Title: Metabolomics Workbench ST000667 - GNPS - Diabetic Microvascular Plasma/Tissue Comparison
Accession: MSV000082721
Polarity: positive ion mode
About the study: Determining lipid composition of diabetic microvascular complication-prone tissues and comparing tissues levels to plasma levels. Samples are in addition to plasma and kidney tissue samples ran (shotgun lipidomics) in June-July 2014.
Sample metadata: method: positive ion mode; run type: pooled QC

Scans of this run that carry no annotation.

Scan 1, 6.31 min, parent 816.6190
strong (>30%): 758.5688
medium (5-30%): 184.0741 631.5573 816.6164

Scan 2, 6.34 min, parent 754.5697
strong (>30%): 754.5616
medium (5-30%): 184.0734 599.5029 613.5124 695.4623 736.5674
weak (<5%): 329.2937 467.3851 549.4800 571.4676 571.5280 575.5078 611.5054 612.5104 695.4395 695.5150 711.4132 746.5575 746.5819 752.1432

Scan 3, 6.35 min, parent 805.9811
strong (>30%): 747.5692
medium (5-30%): 184.0737 746.5640 784.5803 785.5822

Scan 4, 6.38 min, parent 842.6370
strong (>30%): 784.5837
medium (5-30%): 184.0732 842.6335
weak (<5%): 701.5400

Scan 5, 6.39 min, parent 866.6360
strong (>30%): 808.5822
medium (5-30%): 184.0729 681.5778

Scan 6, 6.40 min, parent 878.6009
strong (>30%): 820.5826
medium (5-30%): 184.0725

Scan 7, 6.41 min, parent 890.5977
strong (>30%): 705.5790 832.5811 890.6047
medium (5-30%): 184.0726 613.5547 873.5880

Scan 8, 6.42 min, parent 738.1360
strong (>30%): 184.0745 575.5042 576.4991 577.5076 597.5058 599.4918 600.5059 716.5349 717.5364
medium (5-30%): 185.0754 186.0755 597.4651 599.5194 716.5021 717.5080

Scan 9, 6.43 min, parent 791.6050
strong (>30%): 606.5510 650.5201
medium (5-30%): 605.5479 649.5175

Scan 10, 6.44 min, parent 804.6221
strong (>30%): 746.5657
medium (5-30%): 184.0735 793.5901

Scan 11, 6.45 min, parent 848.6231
strong (>30%): 790.5728 848.6137
medium (5-30%): 184.0737 605.5450 649.5291
weak (<5%): 649.5126

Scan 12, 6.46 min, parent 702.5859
strong (>30%): 522.5262 540.5317 702.5829
medium (5-30%): 266.2830 284.2956
weak (<5%): 256.2672 302.3042 355.0671 429.0899 445.1165 504.5110

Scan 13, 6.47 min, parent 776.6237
strong (>30%): 591.5324 718.5711
medium (5-30%): 184.0726 635.5396 776.6154

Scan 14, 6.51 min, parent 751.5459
strong (>30%): 184.0750 579.5303 610.5270 734.5661 751.5417
medium (5-30%): 125.0002 185.0770 340.2938 478.3269 496.3340 602.5175 609.5400 735.5656
weak (<5%): 610.5502 734.6013

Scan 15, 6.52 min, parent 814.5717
strong (>30%): 629.5458 814.5663
medium (5-30%): 631.5036 755.4959
weak (<5%): 609.5205

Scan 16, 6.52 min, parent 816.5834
strong (>30%): 631.5646 675.5330 816.5737
medium (5-30%): 184.0735
weak (<5%): 756.5472

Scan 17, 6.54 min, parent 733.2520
strong (>30%): 184.0736
medium (5-30%): 185.0767

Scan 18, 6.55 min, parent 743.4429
strong (>30%): 602.5203 734.5661
medium (5-30%): 184.0730 601.5161 735.5648

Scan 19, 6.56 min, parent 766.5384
strong (>30%): 625.5170 766.5479
medium (5-30%): 184.0734 339.2889

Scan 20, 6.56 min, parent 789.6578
strong (>30%): 604.5349 731.6027
medium (5-30%): 184.0721 603.5344 605.5457

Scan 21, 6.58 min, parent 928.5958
strong (>30%): 734.5674
medium (5-30%): 184.0735 928.5962

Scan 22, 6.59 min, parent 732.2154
strong (>30%): 184.0733

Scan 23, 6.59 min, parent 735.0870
strong (>30%): 184.0730
medium (5-30%): 124.9999
weak (<5%): 732.2054

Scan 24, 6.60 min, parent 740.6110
strong (>30%): 599.5012
medium (5-30%): 184.0727 313.2746 551.5045 560.5331 625.5082 722.5790
weak (<5%): 681.4764 734.5516 734.5806

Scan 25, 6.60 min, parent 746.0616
strong (>30%): 184.0734 547.5261 565.5344 727.5894
medium (5-30%): 185.0754 264.2688 265.2721 535.5262 546.5225 549.5444 564.5323

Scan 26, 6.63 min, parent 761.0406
strong (>30%): 184.0737
medium (5-30%): 86.0980 125.0004 184.9618 185.0688 185.1688 496.3388 758.1444
weak (<5%): 184.8513 184.8635 504.3426

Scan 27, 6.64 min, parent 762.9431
strong (>30%): 184.0735 185.0764
medium (5-30%): 125.0004 186.0782 727.5883 760.1444

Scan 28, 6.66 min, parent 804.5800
strong (>30%): 663.5333 804.5701
medium (5-30%): 184.0732 605.5476 619.5573

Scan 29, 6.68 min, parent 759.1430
strong (>30%): 184.0731
medium (5-30%): 185.0768 740.6052

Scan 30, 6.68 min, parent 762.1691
strong (>30%): 184.0735 185.0763
medium (5-30%): 125.0006 759.1441
